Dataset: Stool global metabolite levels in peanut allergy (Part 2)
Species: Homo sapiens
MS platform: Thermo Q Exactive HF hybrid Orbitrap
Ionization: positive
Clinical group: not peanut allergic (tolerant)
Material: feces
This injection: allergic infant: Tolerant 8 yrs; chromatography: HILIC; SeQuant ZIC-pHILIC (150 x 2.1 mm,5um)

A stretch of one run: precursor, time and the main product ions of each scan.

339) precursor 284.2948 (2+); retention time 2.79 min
55.0550 / 1
57.0708 / 3
69.0707 / 1
71.0862 / 1
72.0453 / 2
76.6778 / 1
81.0706 / 1
83.0861 / 1
87.3104 / 1
95.0864 / 1
153.0518 / 1
153.0644 / 1
159.0739 / 1
180.8397 / 1
248.2445 / 2
266.2558 / 2
284.2948 / 100

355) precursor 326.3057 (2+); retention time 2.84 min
55.0551 / 3
57.0709 / 5
62.0609 / 20
67.0551 / 2
69.0708 / 2
70.0659 / 5
71.0865 / 2
81.0706 / 3
83.0865 / 1
88.0764 / 45
95.0863 / 2
109.1017 / 1
308.2951 / 2
309.2803 / 3
326.3055 / 100

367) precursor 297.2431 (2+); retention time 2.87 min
55.0551 / 14
57.0708 / 6
67.0550 / 22
69.0706 / 12
71.0863 / 15
79.0549 / 10
81.0706 / 24
91.0550 / 6
93.0705 / 7
95.0861 / 23
97.1018 / 6
99.0811 / 15
109.1017 / 10
121.1016 / 9
123.1174 / 8
135.1169 / 7
147.1173 / 12
243.2114 / 8
256.2629 / 11
261.2206 / 20
279.2318 / 100
297.2423 / 29

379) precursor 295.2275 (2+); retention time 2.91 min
55.0552 / 21
67.0550 / 25
69.0708 / 10
71.0863 / 10
79.0550 / 17
81.0706 / 32
83.0864 / 10
91.0548 / 15
93.0705 / 17
95.0860 / 14
99.0811 / 15
105.0704 / 11
107.0861 / 11
121.1015 / 11
137.0599 / 16
147.1171 / 9
151.1118 / 16
161.1326 / 10
179.1438 / 18
277.1798 / 26
277.2159 / 100
295.2271 / 61

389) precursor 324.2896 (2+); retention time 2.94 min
55.0552 / 16
57.0708 / 9
62.0609 / 93
67.0551 / 22
69.0707 / 13
71.0864 / 8
79.0549 / 10
81.0706 / 19
83.0863 / 6
85.1020 / 6
93.0707 / 6
95.0863 / 15
97.1018 / 6
107.0860 / 4
109.1018 / 8
135.1171 / 6
247.2419 / 13
265.2527 / 17
283.2629 / 21
300.3669 / 5
307.2629 / 8
324.2899 / 100

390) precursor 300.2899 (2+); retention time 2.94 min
55.0552 / 4
57.0708 / 15
62.0609 / 100
67.0551 / 6
69.0707 / 4
71.0863 / 9
81.0705 / 9
83.0862 / 5
91.0548 / 3
95.0861 / 6
97.1020 / 3
98.1050 / 2
109.1015 / 3
123.1172 / 2
141.1275 / 5
142.1306 / 4
213.0911 / 4
246.2295 / 4
264.2406 / 6
282.2493 / 3
282.2796 / 6
283.2634 / 15

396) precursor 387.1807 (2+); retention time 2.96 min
79.0549 / 7
91.0548 / 2
93.0705 / 2
95.0497 / 3
103.0548 / 4
105.0704 / 100
119.0496 / 2
121.0651 / 6
387.1801 / 9

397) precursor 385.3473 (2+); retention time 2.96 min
55.0551 / 2
57.0708 / 1
67.0551 / 3
69.0705 / 2
79.0548 / 7
81.0705 / 7
83.0498 / 3
83.0861 / 2
91.0548 / 2
93.0707 / 2
95.0860 / 4
97.0654 / 29
105.0703 / 2
109.0652 / 31
109.1016 / 2
119.0858 / 1
123.0809 / 3
123.1172 / 1
159.1172 / 1
300.3135 / 2
367.3381 / 4
385.3466 / 100

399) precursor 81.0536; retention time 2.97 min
53.0395 / 1
54.0428 / 2
79.0546 / 1
81.0535 / 100

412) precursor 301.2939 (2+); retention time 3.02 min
57.0708 / 8
62.0609 / 81
63.0642 / 10
71.0864 / 2
79.9947 / 2
81.0706 / 2
87.3390 / 2
87.4322 / 2
88.0766 / 15
89.0797 / 3
91.0548 / 10
92.0581 / 6
95.0861 / 3
120.0529 / 2
142.1220 / 2
156.1397 / 2
159.0603 / 2
213.0912 / 6
214.0947 / 21
283.2823 / 8
284.2662 / 14
301.2937 / 100

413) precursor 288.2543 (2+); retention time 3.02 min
57.0709 / 5
72.0452 / 41
79.4475 / 5
79.4687 / 5
83.0201 / 5
83.0866 / 5
86.8338 / 4
88.0223 / 43
100.0092 / 4
107.0495 / 18
107.8812 / 5
113.0967 / 6
132.1745 / 4
138.5638 / 4
182.0638 / 12
194.0634 / 6
217.1955 / 10
225.2213 / 5
235.2059 / 11
253.2163 / 5
271.2270 / 100
300.3642 / 8

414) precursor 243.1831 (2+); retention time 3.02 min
58.9355 / 2
62.0610 / 10
67.0551 / 2
75.9190 / 2
81.0706 / 16
82.7561 / 2
84.0814 / 12
85.0655 / 3
86.5320 / 2
86.6252 / 2
86.6828 / 2
86.7402 / 2
95.0866 / 3
102.0919 / 59
123.1171 / 19
128.1074 / 2
193.1386 / 19
217.8891 / 2
243.1833 / 100
302.1961 / 28
345.2374 / 2
424.3049 / 8

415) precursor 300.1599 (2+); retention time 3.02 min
57.0707 / 8
62.0609 / 56
65.0394 / 4
67.0550 / 3
70.0659 / 2
71.0864 / 3
81.0705 / 3
88.0764 / 49
91.0549 / 35
95.0860 / 2
97.1019 / 2
107.0498 / 3
119.0495 / 19
152.0616 / 5
157.0651 / 2
165.0701 / 3
167.0859 / 3
170.0730 / 3
213.0911 / 70
282.2805 / 4
283.2634 / 8
300.1596 / 100

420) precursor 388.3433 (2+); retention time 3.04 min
55.0551 / 18
57.0708 / 9
59.0502 / 3
71.0864 / 12
79.0551 / 10
83.0500 / 10
91.0551 / 5
93.0708 / 2
95.0500 / 5
101.0603 / 18
103.0548 / 3
105.0704 / 100
106.0737 / 58
107.8833 / 2
111.0445 / 30
121.0654 / 6
122.0691 / 3
129.0549 / 74
147.0654 / 60
241.1798 / 14
259.1905 / 31
371.3161 / 45

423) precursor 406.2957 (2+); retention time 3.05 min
67.0551 / 5
79.0548 / 7
81.0707 / 6
91.0548 / 11
93.0706 / 7
105.0704 / 20
106.0739 / 4
107.0862 / 4
119.0858 / 9
131.0856 / 5
143.0858 / 5
145.1012 / 11
147.1169 / 12
157.1012 / 5
225.0912 / 5
325.2526 / 60
335.2365 / 6
353.2472 / 18
371.2578 / 100
389.1893 / 5
389.2686 / 93
406.2960 / 30

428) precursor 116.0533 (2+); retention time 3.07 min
59.9911 / 99
70.0659 / 18
88.0222 / 100
116.0531 / 11

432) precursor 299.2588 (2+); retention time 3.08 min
55.0551 / 22
57.0708 / 43
67.0551 / 27
69.0708 / 26
71.0864 / 31
79.0550 / 12
81.0706 / 43
83.0862 / 31
95.0862 / 28
97.1018 / 31
107.0863 / 10
109.1017 / 16
111.1172 / 20
123.1170 / 18
125.1326 / 11
141.1275 / 43
161.1326 / 11
245.2261 / 27
253.2534 / 16
263.2372 / 28
281.2475 / 20
299.2582 / 100

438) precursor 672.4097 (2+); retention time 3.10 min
73.0292 / 4
81.0341 / 2
87.0447 / 13
89.0604 / 53
95.0499 / 3
99.0445 / 2
111.0447 / 4
113.0602 / 2
131.0704 / 2
133.0862 / 31
137.0596 / 2
155.0703 / 3
175.0963 / 2
177.1124 / 9
195.1232 / 2
199.0964 / 2
239.1484 / 2
243.1230 / 2
283.1736 / 2
655.3811 / 10
663.8962 / 70
672.4093 / 100

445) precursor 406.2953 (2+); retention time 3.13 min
67.0552 / 5
79.0548 / 5
81.0704 / 6
91.0548 / 11
93.0705 / 7
95.0861 / 4
105.0704 / 18
107.0859 / 5
119.0858 / 10
131.0861 / 5
143.0852 / 4
145.1015 / 13
147.1168 / 10
157.1010 / 5
225.0909 / 4
325.2526 / 51
335.2365 / 6
353.2472 / 19
371.2578 / 90
389.1829 / 4
389.2685 / 100
406.2954 / 32

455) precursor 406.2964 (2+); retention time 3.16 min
67.0552 / 5
81.0707 / 5
88.0763 / 4
91.0548 / 11
93.0706 / 6
105.0704 / 17
107.0862 / 4
119.0859 / 7
131.0860 / 4
133.1014 / 4
143.0854 / 4
145.1016 / 11
147.1169 / 9
157.1014 / 5
225.0908 / 4
307.2405 / 4
325.2529 / 54
335.2366 / 8
353.2484 / 20
371.2584 / 99
389.2686 / 100
406.2960 / 31

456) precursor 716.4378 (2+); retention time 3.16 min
73.0293 / 4
81.0341 / 2
87.0447 / 14
89.0604 / 60
95.0496 / 4
99.0447 / 2
111.0447 / 4
113.0601 / 3
131.0706 / 3
133.0861 / 37
137.0596 / 2
155.0704 / 3
175.0968 / 2
177.1122 / 10
195.1223 / 2
239.1487 / 2
283.1754 / 2
287.1483 / 1
327.2004 / 2
699.4141 / 4
707.9219 / 54
716.4356 / 100

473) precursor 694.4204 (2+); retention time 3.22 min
69.0344 / 2
73.0293 / 5
81.0342 / 2
87.0448 / 13
89.0604 / 52
95.0501 / 4
99.0446 / 2
111.0445 / 4
113.0601 / 3
131.0706 / 3
133.0862 / 33
137.0598 / 3
155.0704 / 3
175.0967 / 1
177.1124 / 9
195.1230 / 2
221.1392 / 2
239.1487 / 2
283.1757 / 2
677.3958 / 7
685.9099 / 56
694.4223 / 100

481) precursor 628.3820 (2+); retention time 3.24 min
73.0292 / 4
81.0341 / 3
87.0447 / 13
89.0604 / 57
95.0498 / 4
99.0443 / 3
111.0441 / 5
113.0601 / 2
131.0702 / 2
133.0862 / 37
137.0595 / 2
155.0707 / 4
177.1125 / 10
195.1221 / 3
239.1482 / 3
243.1226 / 2
283.1747 / 2
331.1741 / 2
611.3570 / 18
619.8701 / 100
628.3832 / 96

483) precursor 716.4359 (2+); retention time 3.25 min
69.0342 / 1
73.0292 / 4
73.0655 / 1
81.0343 / 2
87.0447 / 15
89.0604 / 55
95.0497 / 4
99.0444 / 2
111.0442 / 4
113.0599 / 2
131.0703 / 2
133.0861 / 34
137.0600 / 2
155.0705 / 3
175.0961 / 2
177.1124 / 10
195.1223 / 1
239.1482 / 2
283.1740 / 2
699.4092 / 5
707.9222 / 55
716.4354 / 100

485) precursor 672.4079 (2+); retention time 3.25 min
69.0343 / 2
73.0292 / 5
81.0342 / 2
87.0447 / 14
89.0604 / 58
95.0497 / 4
99.0444 / 2
111.0445 / 4
113.0601 / 2
131.0704 / 3
133.0861 / 36
137.0600 / 3
155.0703 / 3
175.0966 / 2
177.1123 / 10
199.0972 / 2
221.1383 / 2
239.1493 / 3
283.1743 / 2
655.3802 / 9
663.8961 / 74
672.4092 / 100

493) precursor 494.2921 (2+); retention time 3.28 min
55.0557 / 2
56.0505 / 5
79.0556 / 2
81.0705 / 5
98.0970 / 35
396.3260 / 25
414.3367 / 81
494.2935 / 100

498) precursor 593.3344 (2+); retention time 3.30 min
55.0551 / 2
108.0812 / 2
120.0811 / 2
136.0758 / 11
196.0987 / 3
197.1074 / 5
210.1148 / 4
211.1231 / 26
212.1309 / 5
223.1230 / 2
224.1305 / 6
225.1387 / 12
239.1548 / 4
269.1286 / 12
270.1364 / 3
283.1442 / 2
285.1596 / 2
343.1653 / 23
344.1731 / 65
468.2495 / 17
469.2574 / 7
593.3336 / 100

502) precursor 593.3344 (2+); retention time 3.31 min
55.0552 / 3
108.0814 / 2
120.0814 / 2
136.0759 / 12
196.0996 / 3
197.1076 / 4
210.1148 / 5
211.1233 / 26
212.1311 / 6
223.1222 / 2
224.1308 / 7
225.1387 / 11
239.1547 / 3
269.1286 / 13
270.1371 / 3
283.1443 / 3
285.1597 / 2
343.1654 / 23
344.1733 / 62
468.2502 / 16
469.2577 / 7
593.3339 / 100

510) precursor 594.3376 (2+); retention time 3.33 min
55.0552 / 2
120.0812 / 2
136.0759 / 8
137.0795 / 2
197.1060 / 3
210.1145 / 3
211.1230 / 16
212.1271 / 13
213.1346 / 2
224.1296 / 4
225.1378 / 8
226.1425 / 5
239.1525 / 2
269.1288 / 6
270.1326 / 7
343.1656 / 10
344.1718 / 38
345.1764 / 34
468.2497 / 3
469.2534 / 13
470.2607 / 6
594.3370 / 100

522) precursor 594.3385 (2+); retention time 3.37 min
55.0552 / 2
136.0759 / 9
137.0793 / 2
196.0988 / 2
197.1064 / 3
210.1145 / 3
211.1226 / 16
212.1272 / 13
213.1341 / 2
224.1299 / 4
225.1377 / 7
226.1427 / 6
269.1289 / 7
270.1326 / 7
271.1401 / 2
343.1654 / 11
344.1718 / 41
345.1765 / 40
468.2491 / 3
469.2530 / 14
470.2611 / 6
594.3371 / 100

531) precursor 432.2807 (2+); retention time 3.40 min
87.0449 / 4
89.0604 / 86
100.0222 / 5
133.0862 / 53
146.0267 / 5
177.1124 / 16
414.3053 / 4
415.2541 / 96
432.2822 / 100

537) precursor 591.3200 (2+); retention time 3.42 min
120.0810 / 2
136.0759 / 21
164.0706 / 3
196.0994 / 5
209.1062 / 2
210.1151 / 8
211.1231 / 19
223.1230 / 3
224.1308 / 6
225.1388 / 8
239.1545 / 6
269.1289 / 3
283.1429 / 2
343.1655 / 83
344.1725 / 2
466.2342 / 10
467.2420 / 4
591.3182 / 100

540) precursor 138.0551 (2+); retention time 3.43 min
78.0346 / 5
79.0424 / 2
80.0501 / 1
96.0450 / 11
108.0449 / 2
124.0396 / 2
138.0551 / 100

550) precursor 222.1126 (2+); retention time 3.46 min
57.0343 / 3
79.0552 / 3
93.0705 / 2
103.0547 / 12
120.0812 / 100
166.0865 / 60
176.1071 / 14
222.1122 / 7

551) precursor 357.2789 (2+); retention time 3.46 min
55.0551 / 3
67.0551 / 7
79.0549 / 6
81.0706 / 9
91.0549 / 6
93.0706 / 7
95.0863 / 8
105.0704 / 9
107.0860 / 7
109.1017 / 4
119.0860 / 5
121.1016 / 4
135.1169 / 4
147.1171 / 4
149.1325 / 4
161.1328 / 4
215.1797 / 5
221.1540 / 4
247.1684 / 4
261.1850 / 3
339.2684 / 6
357.2789 / 100

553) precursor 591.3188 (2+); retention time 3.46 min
120.0811 / 2
136.0758 / 23
164.0706 / 2
196.0995 / 5
209.1065 / 2
210.1152 / 8
211.1231 / 18
223.1227 / 3
224.1308 / 8
225.1387 / 8
239.1544 / 6
265.1339 / 2
269.1285 / 3
283.1444 / 2
343.1655 / 88
344.1728 / 2
466.2344 / 10
467.2413 / 5
591.3180 / 100

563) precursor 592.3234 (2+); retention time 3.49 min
136.0758 / 16
137.0795 / 5
164.0708 / 1
196.0997 / 3
197.1044 / 2
209.1083 / 1
210.1150 / 4
211.1223 / 12
212.1270 / 7
223.1221 / 2
224.1307 / 4
225.1371 / 6
226.1411 / 3
239.1546 / 3
240.1576 / 2
269.1281 / 2
343.1655 / 41
344.1685 / 53
466.2386 / 2
467.2379 / 8
468.2468 / 3
592.3214 / 100

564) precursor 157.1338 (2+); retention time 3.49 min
55.0551 / 14
58.0296 / 5
58.0659 / 2
75.0561 / 37
83.0862 / 13
100.1127 / 7
157.1337 / 100

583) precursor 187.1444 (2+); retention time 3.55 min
60.0453 / 3
69.0707 / 9
72.0453 / 4
86.0971 / 77
128.1072 / 68
145.1337 / 100
169.1336 / 6
187.1442 / 65

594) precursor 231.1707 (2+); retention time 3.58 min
55.0551 / 12
69.0708 / 5
72.0816 / 100
86.0971 / 100
114.0919 / 3
118.0868 / 3
128.1075 / 3
132.1021 / 7
185.1651 / 7
213.1601 / 4
231.1707 / 26

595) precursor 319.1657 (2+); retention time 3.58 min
79.0550 / 11
91.0552 / 3
93.0581 / 2
93.0707 / 8
95.0498 / 3
103.0549 / 3
106.0656 / 40
107.0733 / 8
120.0813 / 8
124.0759 / 5
132.0804 / 6
134.0602 / 16
135.0681 / 3
148.0758 / 86
166.0865 / 100
194.0814 / 50
231.1489 / 3
259.1446 / 3
273.1598 / 42
291.1700 / 10
301.1547 / 60
319.1651 / 54

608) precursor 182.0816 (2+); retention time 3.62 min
53.0397 / 3
77.0396 / 2
91.0549 / 8
93.0707 / 3
95.0498 / 4
105.0457 / 3
108.0815 / 4
136.0759 / 48
164.0708 / 100
182.0822 / 4

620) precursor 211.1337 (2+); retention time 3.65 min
67.0551 / 17
69.0706 / 14
79.0549 / 14
79.1590 / 6
81.0706 / 16
82.7126 / 6
85.0658 / 5
91.0550 / 22
93.0705 / 13
95.0498 / 7
105.0707 / 23
107.0861 / 7
109.0654 / 12
119.0857 / 7
133.1013 / 100
147.1174 / 36
151.1119 / 96
155.0709 / 26
175.1126 / 26
193.1022 / 5
193.1225 / 76
211.1332 / 55

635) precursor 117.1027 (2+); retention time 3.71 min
59.0500 / 3
72.0452 / 45
74.0973 / 100
76.0740 / 2
79.4169 / 3
79.4799 / 2
82.9856 / 3
86.7998 / 3
86.8508 / 3
86.8717 / 2
90.8356 / 2
96.2243 / 2
100.0763 / 70
117.1027 / 43

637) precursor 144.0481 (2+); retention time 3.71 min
55.0551 / 1
61.0405 / 1
65.0394 / 1
84.0816 / 2
86.5247 / 1
99.0269 / 2
112.0220 / 2
113.0299 / 25
114.0377 / 1
126.0376 / 12
126.0918 / 3
127.0760 / 2
144.0480 / 100

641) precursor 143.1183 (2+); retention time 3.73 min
55.0552 / 17
61.0405 / 47
64.4134 / 1
73.3680 / 1
76.5668 / 1
77.9393 / 1
79.8306 / 1
79.8712 / 1
79.9969 / 1
83.0862 / 19
83.2990 / 1
83.4591 / 1
87.3262 / 1
87.3912 / 1
95.7236 / 1
96.2211 / 2
107.8709 / 1
143.1180 / 100

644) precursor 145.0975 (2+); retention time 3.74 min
58.0296 / 3
70.0659 / 15
86.0972 / 10
88.0764 / 100
114.0555 / 4
128.1073 / 10
145.0967 / 10

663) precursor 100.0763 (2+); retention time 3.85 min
55.0551 / 2
56.0504 / 9
70.0661 / 3
72.0816 / 4
76.9830 / 1
82.0659 / 4
83.0863 / 1
100.0763 / 100

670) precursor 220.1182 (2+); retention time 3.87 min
55.0552 / 7
57.0343 / 5
65.0394 / 3
83.0500 / 15
95.0497 / 3
103.0396 / 18
111.0446 / 100
133.0320 / 2
174.0945 / 5
185.0810 / 4

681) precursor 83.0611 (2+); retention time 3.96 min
55.0551 / 9
58.9372 / 1
70.4833 / 1
70.5694 / 2
73.4945 / 1
73.5203 / 1
73.5422 / 2
73.5467 / 1
76.6443 / 1
76.6790 / 2
76.6836 / 2
76.6931 / 1
76.7071 / 2
79.9291 / 2
80.0509 / 2
80.0664 / 1
83.0611 / 100
84.8225 / 1
86.3664 / 2
87.3337 / 1
87.4489 / 2
87.4975 / 2

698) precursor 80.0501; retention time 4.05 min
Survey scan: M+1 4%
53.0395 / 2
80.0502 / 100

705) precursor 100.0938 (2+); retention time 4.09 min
55.0551 / 8
56.0504 / 100
72.0816 / 9
82.0658 / 31

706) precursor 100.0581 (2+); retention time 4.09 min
55.0551 / 10
56.0504 / 100
72.0816 / 15
82.0658 / 30

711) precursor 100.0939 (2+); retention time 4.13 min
55.0551 / 11
56.0504 / 100
72.0815 / 12
82.0659 / 32

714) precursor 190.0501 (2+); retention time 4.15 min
84.0816 / 4
89.0392 / 7
116.0498 / 15
144.1021 / 18
149.0240 / 2
162.0551 / 80
190.0500 / 100

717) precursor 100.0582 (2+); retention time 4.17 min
55.0551 / 10
56.0504 / 100
57.0707 / 5
72.0816 / 13
82.0659 / 30

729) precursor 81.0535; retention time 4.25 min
54.0427 / 2
81.0535 / 100

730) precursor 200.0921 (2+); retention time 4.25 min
56.0504 / 4
81.0343 / 2
84.0450 / 9
100.0763 / 30
101.0796 / 24
108.0815 / 4
126.0917 / 14
154.0864 / 100
200.0918 / 49

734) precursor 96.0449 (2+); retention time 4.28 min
68.0503 / 4
96.0450 / 100

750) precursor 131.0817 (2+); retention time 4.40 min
70.0296 / 3
70.0660 / 18
88.0764 / 100
114.0554 / 4
131.0816 / 13
